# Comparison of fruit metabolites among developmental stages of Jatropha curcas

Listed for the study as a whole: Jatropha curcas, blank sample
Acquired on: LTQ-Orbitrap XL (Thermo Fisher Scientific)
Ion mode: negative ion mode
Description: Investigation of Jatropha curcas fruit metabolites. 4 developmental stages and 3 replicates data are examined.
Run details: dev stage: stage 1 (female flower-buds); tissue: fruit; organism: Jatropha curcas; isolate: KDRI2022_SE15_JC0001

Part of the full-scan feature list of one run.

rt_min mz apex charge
17.09 1210.339 2.2e5 1
17.09 1310.331 2.1e5 2
17.12 1195.298 8.1e5 1
17.12 847.286 4.7e5 1
17.12 244.082 3.3e5 -
17.12 796.229 2.5e5 1
17.12 817.114 2.4e5 1
17.14 633.122 6.9e5 1
17.14 993.308 4.8e5 1
17.14 477.103 1.8e5 1
17.14 660.141 1.5e5 -
17.14 373.113 1.4e5 -
17.17 946.254 5.3e5 1
17.17 453.092 2.3e5 2
17.17 655.213 1.6e5 -
17.17 607.168 1.3e5 2
17.20 249.088 6.5e5 1
17.20 597.126 3.4e5 1
17.20 949.188 2.0e5 1
17.20 571.239 1.7e5 -
17.20 552.191 1.6e5 -
17.22 299.077 7.7e5 1
17.22 640.062 4.5e5 2
17.22 1281.131 4.4e5 1
17.22 449.108 3.1e5 1
17.22 405.176 1.8e5 -
17.22 293.114 1.7e5 -
17.25 645.129 1.0e6 1
17.25 611.160 9.4e5 1
17.25 1081.229 4.0e5 1
17.25 687.166 3.5e5 1
17.25 474.245 2.4e5 1
17.25 229.155 1.6e5 -
17.28 443.191 4.8e5 1
17.28 656.057 1.4e5 -
17.28 946.291 1.4e5 1
17.31 832.186 1.2e6 1
17.31 359.098 9.7e5 1
17.31 703.046 7.5e5 1
17.31 546.072 3.8e5 1
17.31 529.082 3.8e5 1
17.31 597.181 3.7e5 1
17.31 371.098 3.3e5 -
17.31 1081.265 2.7e5 1
17.31 885.244 2.4e5 1
17.31 573.072 2.4e5 -
17.31 405.103 2.4e5 -
17.31 1225.271 1.4e5 1
17.31 271.045 1.4e5 -
17.33 769.145 3.1e5 -
17.33 375.092 2.1e5 1
17.33 686.156 1.9e5 -
17.33 331.066 1.5e5 -
17.33 787.192 1.4e5 1
17.33 521.112 1.4e5 -
17.36 741.187 1.2e6 1
17.36 1061.218 2.3e5 1
17.36 541.053 2.2e5 2
17.36 158.082 1.4e5 -
17.39 285.061 8.4e5 1
17.39 378.076 5.3e5 1
17.39 586.051 3.2e5 2
17.39 813.172 1.9e5 1
17.39 584.625 1.4e5 -
17.41 613.176 7.8e5 1
17.41 282.061 3.2e5 -
17.41 667.143 2.7e5 2
17.41 823.710 2.3e5 2
17.41 863.202 1.7e5 -
17.41 577.117 1.5e5 -
17.44 209.045 9.8e5 1
17.44 926.243 6.2e5 1
17.44 1155.276 5.0e5 1
17.44 1299.820 4.5e5 1
17.44 613.111 4.5e5 1
17.44 678.196 4.3e5 1
17.44 695.160 4.3e5 2
17.44 938.226 4.0e5 2
17.44 797.103 3.9e5 1
17.44 239.056 3.7e5 -
17.44 1345.323 2.0e5 1
17.44 425.087 1.9e5 -
17.44 759.139 1.6e5 2
17.44 365.064 1.6e5 -
17.44 1227.797 1.4e5 -
17.44 549.056 1.4e5 -
17.44 392.083 1.4e5 -
17.47 1277.730 1.7e5 2
17.50 706.577 4.0e5 2
17.50 327.108 2.9e5 -
17.53 627.566 8.8e5 2
17.53 627.156 3.4e5 1
17.53 1053.286 2.9e5 1
17.53 373.114 2.8e5 -
17.53 1011.756 1.9e5 -
17.53 1256.643 1.6e5 -
17.55 1072.301 1.0e6 1
17.55 943.161 6.2e5 1
17.55 728.269 5.4e5 1
17.55 759.168 5.3e5 1
17.55 415.137 4.3e5 -
17.55 599.129 3.9e5 -
17.55 797.140 3.5e5 1
17.55 601.126 2.5e5 -
17.55 989.666 2.3e5 2
17.55 1103.360 2.0e5 1
17.55 379.160 1.9e5 -
17.55 753.166 1.7e5 1
17.55 417.134 1.4e5 -
17.58 621.072 5.9e5 1
17.58 643.150 5.6e5 1
17.58 1447.390 4.2e5 1
17.58 341.087 1.5e5 -
17.61 1244.307 4.0e5 1
17.61 881.192 3.5e5 1
17.61 395.072 1.3e5 -
17.64 1047.333 6.5e5 1
17.64 412.088 5.5e5 -
17.64 556.085 4.9e5 1
17.64 869.218 4.8e5 1
17.64 703.302 4.4e5 1
17.64 1041.224 4.0e5 1
17.64 740.078 2.8e5 1
17.64 233.103 2.6e5 -
17.64 791.093 2.0e5 1
17.64 583.104 1.4e5 -
17.66 647.275 1.0e6 1
17.66 395.191 1.0e6 1
17.66 495.077 8.8e5 1
17.66 1107.078 4.3e5 1
17.66 1145.115 4.3e5 1
17.66 1133.302 3.1e5 1
17.66 101.024 3.0e5 -
17.66 299.077 2.4e5 -
17.66 807.218 2.2e5 1
17.66 673.327 1.8e5 -
17.66 690.223 1.4e5 -
17.66 543.103 1.4e5 -
17.69 463.087 8.1e5 1
17.69 581.150 6.9e5 1
17.69 672.243 4.1e5 1
17.69 664.150 3.4e5 1
17.69 467.176 2.6e5 -
17.69 387.129 2.5e5 -
17.69 401.108 1.9e5 -
17.69 787.229 1.7e5 -
17.69 457.170 1.5e5 -
17.72 659.145 5.3e5 1
17.72 523.202 1.5e5 -
17.72 475.145 1.5e5 -
17.75 584.106 7.4e5 1
17.75 576.126 5.8e5 2
17.75 1153.260 4.4e5 1
17.75 587.139 1.5e5 -
17.75 789.244 1.3e5 -
17.78 654.041 5.1e5 2
17.78 417.103 3.9e5 1
17.78 492.143 2.6e5 1
17.78 1115.046 1.8e5 1
17.81 814.212 4.4e5 1
17.81 501.079 2.5e5 -
17.81 511.108 2.5e5 -
17.81 303.051 2.5e5 -
17.81 685.072 2.4e5 1
17.81 1133.058 2.2e5 1
17.81 985.078 1.6e5 -
17.81 463.181 1.5e5 -
17.81 931.213 1.4e5 -
17.84 575.030 7.8e5 2
17.84 566.025 6.2e5 2
17.84 649.155 5.9e5 2
17.84 593.150 3.9e5 -
17.84 803.094 2.2e5 1
17.87 557.020 4.0e5 2
17.87 538.185 2.1e5 -
17.87 1313.121 2.1e5 1
17.87 325.096 1.7e5 -
17.90 207.060 6.8e5 -
17.90 1145.685 3.6e5 -
17.90 431.119 3.3e5 -
17.90 659.033 2.2e5 2
17.90 405.103 1.8e5 -
17.90 709.572 1.6e5 -
17.93 611.161 1.2e6 1
17.93 706.577 9.2e5 2
17.93 743.203 2.8e5 1
17.93 347.007 2.4e5 -
17.93 557.140 2.3e5 1
17.93 1414.160 2.3e5 1
17.93 389.145 1.4e5 -
17.95 869.218 4.3e5 1
17.95 556.085 4.1e5 1
17.95 1041.225 3.1e5 1
17.95 513.093 2.5e5 1
17.95 740.078 2.5e5 -
17.95 375.093 2.4e5 -
17.95 329.087 2.3e5 -
17.95 1319.074 1.7e5 1
17.95 633.072 1.3e5 1
17.98 814.240 1.0e6 1
